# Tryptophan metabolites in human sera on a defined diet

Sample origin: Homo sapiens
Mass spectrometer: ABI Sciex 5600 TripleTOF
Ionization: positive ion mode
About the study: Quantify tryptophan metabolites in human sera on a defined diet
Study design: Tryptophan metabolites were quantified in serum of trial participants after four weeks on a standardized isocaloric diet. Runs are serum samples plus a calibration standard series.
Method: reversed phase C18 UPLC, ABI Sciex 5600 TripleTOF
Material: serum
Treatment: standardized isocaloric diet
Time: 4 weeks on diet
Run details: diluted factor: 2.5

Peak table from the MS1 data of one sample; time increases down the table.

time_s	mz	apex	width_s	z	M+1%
44	173.095	1.6e2	16	-	-
44	129.113	1.3e2	14	-	-
44	342.973	9.9e1	9	-	-
44	442.927	9.4e1	9	-	-
44	182.098	9.2e1	14	-	-
44	180.115	6.7e1	12	-	-
44	193.057	6.2e1	12	-	-
44	124.097	5.8e1	21	-	-
46	355.101	9.6e2	14	1	20
46	336.056	9.5e2	14	1	12
46	335.166	8.5e2	21	1	27
46	476.968	7.8e2	12	1	30
46	413.318	6.9e2	14	1	44
46	424.950	6.7e2	12	-	-
46	395.087	6.6e2	14	-	-
46	114.076	5.6e2	9	-	-
46	492.945	4.8e2	12	-	-
46	472.051	4.7e2	12	-	-
46	449.068	3.8e2	12	-	-
46	393.345	2.1e2	12	-	-
46	245.076	1.8e2	9	-	-
46	216.037	1.3e2	9	-	-
46	301.175	1.3e2	9	-	-
46	256.992	9.4e1	12	-	-
46	211.164	6.2e1	16	-	-
48	381.071	2.2e2	12	-	-
48	418.072	8.0e1	14	-	-
51	313.073	1.0e3	16	-	-
51	380.947	5.9e2	12	-	-
51	394.923	4.8e2	12	-	-
51	491.096	4.7e2	14	-	-
51	259.094	4.7e2	14	-	-
51	462.920	4.7e2	9	-	-
51	429.604	4.2e2	12	-	-
51	287.104	3.3e2	21	-	-
51	176.955	2.3e2	14	-	-
51	291.193	1.7e2	9	-	-
51	390.334	1.4e2	9	-	-
51	312.949	1.3e2	9	-	-
51	387.215	1.1e2	9	-	-
51	326.927	9.2e1	12	-	-
51	252.110	9.0e1	9	-	-
55	197.122	1.1e3	16	-	-
55	282.076	1.3e2	23	-	-
58	371.148	1.0e3	18	-	-
58	138.067	6.3e2	7	-	-
60	180.107	1.8e2	16	-	-
62	223.119	1.0e3	14	-	-
62	278.157	8.7e2	9	-	-
62	163.077	8.1e2	9	-	-
62	290.111	6.2e2	14	-	-
62	284.115	5.1e2	9	-	-
65	145.065	5.9e2	16	-	-
65	97.036	5.6e2	11	-	-
65	127.051	4.1e2	11	-	-
65	215.163	3.7e2	9	-	-
65	213.147	2.4e2	9	-	-
65	128.082	1.9e2	18	-	-
67	158.978	1.2e3	9	-	-
67	130.979	9.9e2	9	-	-
67	84.087	9.4e2	9	-	-
67	68.016	9.3e2	12	-	-
67	112.966	6.8e2	9	-	-
67	85.035	4.6e2	14	-	-
67	89.947	4.3e2	7	-	-
67	117.945	4.1e2	12	-	-
67	225.283	3.8e2	14	-	-
67	136.075	3.3e2	7	-	-
67	145.945	2.8e2	14	-	-
69	102.064	6.3e2	9	-	-
69	341.137	2.0e2	12	-	-
69	172.115	1.7e2	12	-	-
69	200.112	7.0e1	14	-	-
71	78.783	8.3e2	7	-	-
71	62.022	4.3e2	7	-	-
71	65.002	2.2e2	7	-	-
71	384.352	1.6e2	16	-	-
71	194.138	1.4e2	16	-	-
74	91.062	1.2e3	9	-	-
74	113.044	9.1e2	12	-	-
74	106.057	2.7e2	11	-	-
74	128.045	2.3e2	14	-	-
74	171.096	2.1e2	12	-	-
74	156.116	1.3e2	14	-	-
74	141.002	1.2e2	14	-	-
76	139.125	1.6e2	48	-	-
78	201.109	1.1e2	16	-	-
83	237.024	9.6e1	11	-	-
83	200.148	8.6e1	23	-	-
83	153.144	7.0e1	18	-	-
83	209.118	6.8e1	23	-	-
83	301.179	6.6e1	12	-	-
85	256.997	3.6e2	21	-	-
85	269.122	3.2e2	28	-	-
85	349.332	9.6e1	11	-	-
85	199.192	9.5e1	14	-	-
85	163.127	7.2e1	41	-	-
85	148.057	7.1e1	16	-	-
85	123.128	6.9e1	53	-	-
85	187.168	6.4e1	23	-	-
